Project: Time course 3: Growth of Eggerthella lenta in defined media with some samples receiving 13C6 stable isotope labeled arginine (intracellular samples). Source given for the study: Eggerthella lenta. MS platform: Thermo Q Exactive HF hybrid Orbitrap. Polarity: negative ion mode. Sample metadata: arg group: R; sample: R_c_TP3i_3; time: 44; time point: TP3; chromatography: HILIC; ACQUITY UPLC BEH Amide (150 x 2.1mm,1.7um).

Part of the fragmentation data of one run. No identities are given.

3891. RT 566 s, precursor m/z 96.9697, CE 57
strong (>30%): 78.9591
medium (5-30%): 96.9697

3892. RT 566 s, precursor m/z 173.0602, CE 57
strong (>30%): 131.0826

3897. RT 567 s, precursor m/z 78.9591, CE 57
strong (>30%): 78.9591
weak (<5%): 62.9641

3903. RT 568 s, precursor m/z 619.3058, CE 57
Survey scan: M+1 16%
strong (>30%): 271.0815 96.9697 78.9591

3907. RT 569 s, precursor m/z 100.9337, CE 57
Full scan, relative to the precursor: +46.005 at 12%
strong (>30%): 99.9259
medium (5-30%): 100.9263
weak (<5%): 100.9607 100.9333

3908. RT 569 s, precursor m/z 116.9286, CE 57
strong (>30%): 116.9285 99.9258 73.0295
weak (<5%): 100.9261 99.0087

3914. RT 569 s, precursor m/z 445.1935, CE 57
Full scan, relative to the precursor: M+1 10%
strong (>30%): 96.9697 78.9591
medium (5-30%): 271.0817

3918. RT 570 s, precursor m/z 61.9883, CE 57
strong (>30%): 61.9883

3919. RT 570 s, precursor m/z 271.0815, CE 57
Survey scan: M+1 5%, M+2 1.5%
strong (>30%): 96.9697 78.9591

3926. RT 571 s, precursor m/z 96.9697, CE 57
strong (>30%): 78.9591
medium (5-30%): 96.9697

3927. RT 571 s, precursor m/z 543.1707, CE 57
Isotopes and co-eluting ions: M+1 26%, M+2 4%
strong (>30%): 194.9465 96.9696 78.9591
medium (5-30%): 271.0814 176.9359

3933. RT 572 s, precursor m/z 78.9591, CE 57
strong (>30%): 78.9591
weak (<5%): 62.9641

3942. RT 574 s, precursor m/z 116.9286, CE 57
strong (>30%): 116.9285 99.9258
medium (5-30%): 73.0295

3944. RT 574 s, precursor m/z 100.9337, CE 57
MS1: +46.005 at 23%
strong (>30%): 100.9332 52.9450

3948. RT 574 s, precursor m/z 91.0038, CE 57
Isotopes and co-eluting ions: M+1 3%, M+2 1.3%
strong (>30%): 83.9865 67.5178 58.2125

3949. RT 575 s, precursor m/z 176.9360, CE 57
strong (>30%): 78.9591
medium (5-30%): 176.9359 158.9254

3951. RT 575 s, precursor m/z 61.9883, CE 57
strong (>30%): 61.9883

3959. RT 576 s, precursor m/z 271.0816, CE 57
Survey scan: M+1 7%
strong (>30%): 96.9698 78.9591
weak (<5%): 244.2916

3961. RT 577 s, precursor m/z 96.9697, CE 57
strong (>30%): 78.9591
medium (5-30%): 96.9697

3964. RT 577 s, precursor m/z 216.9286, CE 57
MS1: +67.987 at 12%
strong (>30%): 96.9697 78.9591
medium (5-30%): 199.8515 198.9178 116.9284
weak (<5%): 99.9262

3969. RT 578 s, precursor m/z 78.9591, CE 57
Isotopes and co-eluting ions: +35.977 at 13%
strong (>30%): 78.9591
weak (<5%): 63.9624 62.9641

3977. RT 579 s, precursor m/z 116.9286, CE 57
strong (>30%): 116.9286 99.9259
medium (5-30%): 73.0295
weak (<5%): 100.9261

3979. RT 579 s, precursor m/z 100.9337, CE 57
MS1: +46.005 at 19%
strong (>30%): 80.0693 62.8906

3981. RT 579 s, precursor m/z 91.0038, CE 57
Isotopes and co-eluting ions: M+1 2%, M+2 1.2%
strong (>30%): 81.0138 78.9801 78.0870 74.9118 74.1087 73.0782 70.9929 70.9560 68.9994 65.0675 59.0417 52.0606 51.9646

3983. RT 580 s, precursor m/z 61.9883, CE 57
strong (>30%): 61.9883

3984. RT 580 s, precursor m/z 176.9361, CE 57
strong (>30%): 78.9591
medium (5-30%): 176.9359 158.9254

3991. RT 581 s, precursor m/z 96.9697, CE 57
strong (>30%): 78.9591
medium (5-30%): 96.9697

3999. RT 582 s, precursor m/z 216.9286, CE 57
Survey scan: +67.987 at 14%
strong (>30%): 96.9697 78.9591
medium (5-30%): 199.8508 198.9175 116.9288 99.9259

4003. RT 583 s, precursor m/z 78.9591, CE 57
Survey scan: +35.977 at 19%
strong (>30%): 78.9591
weak (<5%): 63.9622 62.9640

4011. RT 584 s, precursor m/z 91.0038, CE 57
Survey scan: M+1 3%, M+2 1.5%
strong (>30%): 78.6355 64.5431 62.3841 53.7773

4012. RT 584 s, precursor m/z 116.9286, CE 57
strong (>30%): 116.9286 99.9259
medium (5-30%): 73.0295

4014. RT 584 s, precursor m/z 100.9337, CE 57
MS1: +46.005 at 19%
strong (>30%): 99.9259
weak (<5%): 100.9462 100.9259

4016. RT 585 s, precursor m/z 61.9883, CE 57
strong (>30%): 61.9883

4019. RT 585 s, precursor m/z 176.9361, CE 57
strong (>30%): 78.9591
medium (5-30%): 176.9361 158.9254

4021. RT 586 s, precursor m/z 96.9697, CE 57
strong (>30%): 78.9591
medium (5-30%): 96.9697

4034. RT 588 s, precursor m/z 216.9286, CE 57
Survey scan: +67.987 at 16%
strong (>30%): 96.9697 78.9591
medium (5-30%): 199.8511 198.9180 116.9285 99.9259

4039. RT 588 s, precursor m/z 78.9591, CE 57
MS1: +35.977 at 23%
strong (>30%): 78.9591
weak (<5%): 63.9624 62.9641

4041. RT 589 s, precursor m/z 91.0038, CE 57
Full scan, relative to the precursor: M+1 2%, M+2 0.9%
strong (>30%): 85.0488 51.5127 50.9364 50.8556

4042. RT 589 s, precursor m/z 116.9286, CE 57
strong (>30%): 116.9285 99.9259
medium (5-30%): 73.0295
weak (<5%): 100.9259

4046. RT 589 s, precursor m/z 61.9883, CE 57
strong (>30%): 61.9883

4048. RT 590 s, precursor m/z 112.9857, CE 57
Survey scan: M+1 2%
strong (>30%): 68.9958
weak (<5%): 112.9857

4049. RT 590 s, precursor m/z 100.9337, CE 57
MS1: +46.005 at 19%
strong (>30%): 100.9327 73.8989 61.0922

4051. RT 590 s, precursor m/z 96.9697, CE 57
strong (>30%): 78.9591
medium (5-30%): 96.9696

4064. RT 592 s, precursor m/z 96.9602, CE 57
strong (>30%): 78.9591
medium (5-30%): 96.9601

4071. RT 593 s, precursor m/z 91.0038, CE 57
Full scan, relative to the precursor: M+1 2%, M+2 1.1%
strong (>30%): 82.7412 61.4343

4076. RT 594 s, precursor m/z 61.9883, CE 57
strong (>30%): 61.9883

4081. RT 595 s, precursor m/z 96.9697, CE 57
strong (>30%): 78.9591
medium (5-30%): 96.9695 79.9574

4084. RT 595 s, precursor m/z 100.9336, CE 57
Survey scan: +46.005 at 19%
strong (>30%): 100.9334 84.0139 75.0142

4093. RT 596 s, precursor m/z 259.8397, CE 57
strong (>30%): 179.8825 99.9259
medium (5-30%): 259.8396 115.9207

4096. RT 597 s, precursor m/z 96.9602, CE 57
strong (>30%): 96.9601
medium (5-30%): 79.9574 78.9591

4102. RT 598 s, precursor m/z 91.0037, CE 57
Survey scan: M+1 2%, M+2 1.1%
strong (>30%): 88.4158 75.0375 54.4058 53.6656 53.2619
